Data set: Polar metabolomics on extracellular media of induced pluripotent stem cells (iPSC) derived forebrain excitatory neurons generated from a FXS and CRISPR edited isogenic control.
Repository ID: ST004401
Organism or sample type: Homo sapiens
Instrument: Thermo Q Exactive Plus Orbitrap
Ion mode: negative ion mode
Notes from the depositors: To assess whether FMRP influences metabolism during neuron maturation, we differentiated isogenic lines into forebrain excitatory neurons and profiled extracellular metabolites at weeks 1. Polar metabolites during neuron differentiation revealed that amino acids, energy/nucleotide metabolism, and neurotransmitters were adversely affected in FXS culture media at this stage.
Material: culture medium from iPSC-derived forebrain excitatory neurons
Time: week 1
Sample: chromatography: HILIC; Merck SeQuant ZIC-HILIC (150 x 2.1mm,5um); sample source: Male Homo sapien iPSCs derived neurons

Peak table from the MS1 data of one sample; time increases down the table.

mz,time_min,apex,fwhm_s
123.038,0.13,6.6e4,6
103.029,0.13,6.1e4,6
126.055,0.13,5.8e4,20
126.066,0.13,4.7e4,7
163.025,0.13,4.4e4,6
175.098,0.16,5.2e4,28
95.979,0.16,5.0e4,32
163.050,0.16,4.9e4,12
192.041,0.16,4.6e4,10
188.046,0.16,4.5e4,6
205.109,0.16,4.1e4,6
165.018,0.23,4.1e4,10
117.020,0.25,2.0e5,6
179.093,0.25,4.2e4,6
113.023,0.25,3.2e4,7
112.984,0.30,5.4e4,25
174.086,0.30,4.7e4,9
92.974,0.30,3.4e4,6
137.939,0.33,4.5e4,10
106.043,0.35,9.2e4,16
172.957,0.35,7.0e4,39
115.039,0.35,6.7e4,33
135.044,0.35,4.4e4,7
188.046,0.35,3.6e4,7
125.054,0.35,3.5e4,10
133.991,0.37,5.1e4,23
77.013,0.37,4.1e4,9
141.020,0.40,4.9e4,13
164.057,0.42,5.5e4,16
137.939,0.42,3.8e4,9
109.051,0.45,7.5e4,15
122.966,0.45,4.8e4,7
147.075,0.45,4.2e4,6
103.029,0.45,4.1e4,9
188.939,0.45,3.8e4,7
117.020,0.47,2.5e5,13
112.003,0.47,5.8e4,15
143.070,0.47,4.0e4,19
180.041,0.50,7.0e4,10
204.052,0.50,5.5e4,6
206.068,0.50,5.4e4,9
107.031,0.50,4.8e4,12
175.025,0.50,4.7e4,13
192.041,0.50,4.5e4,10
163.050,0.50,4.3e4,15
165.018,0.50,4.3e4,20
106.004,0.50,3.7e4,13
223.083,0.50,3.2e4,4
111.008,0.52,3.3e4,6
107.038,0.54,8.7e4,10
117.020,0.57,2.1e5,6
106.036,0.57,8.2e4,16
220.101,0.57,5.6e4,7
151.014,0.57,4.9e4,16
219.088,0.64,8.8e4,87
215.105,0.64,8.1e4,64
164.057,0.64,7.8e4,35
179.093,0.64,6.3e4,12
112.003,0.64,5.8e4,23
182.056,0.64,5.5e4,6
195.052,0.64,4.5e4,9
178.025,0.64,4.0e4,22
229.109,0.64,3.4e4,4
151.039,0.64,3.3e4,6
106.036,0.67,8.0e4,6
90.970,0.69,3.6e4,7
232.120,0.71,4.3e4,7
279.112,0.71,3.6e4,10
310.142,0.71,3.3e4,4
117.020,0.74,2.9e5,15
73.016,0.74,1.1e5,44
119.035,0.74,1.0e5,44
176.065,0.74,7.1e4,22
123.038,0.74,6.0e4,16
93.019,0.74,5.5e4,31
171.030,0.74,5.5e4,36
174.086,0.74,4.6e4,15
165.030,0.74,4.1e4,9
167.045,0.74,4.1e4,16
105.032,0.74,3.8e4,9
252.100,0.76,1.6e5,8
232.084,0.76,1.5e5,9
180.041,0.76,8.6e4,65
188.082,0.76,8.4e4,6
186.067,0.76,8.4e4,36
194.056,0.76,7.3e4,32
192.088,0.76,7.2e4,25
163.050,0.76,6.3e4,39
208.062,0.76,6.3e4,44
285.111,0.76,6.0e4,4
188.046,0.76,5.9e4,25
217.109,0.76,5.7e4,12
134.059,0.76,5.6e4,19
256.095,0.76,5.4e4,9
211.081,0.76,5.3e4,29
214.092,0.76,4.9e4,15
279.100,0.76,4.9e4,4
190.081,0.76,4.8e4,13
233.068,0.76,4.7e4,6
174.049,0.76,4.6e4,13
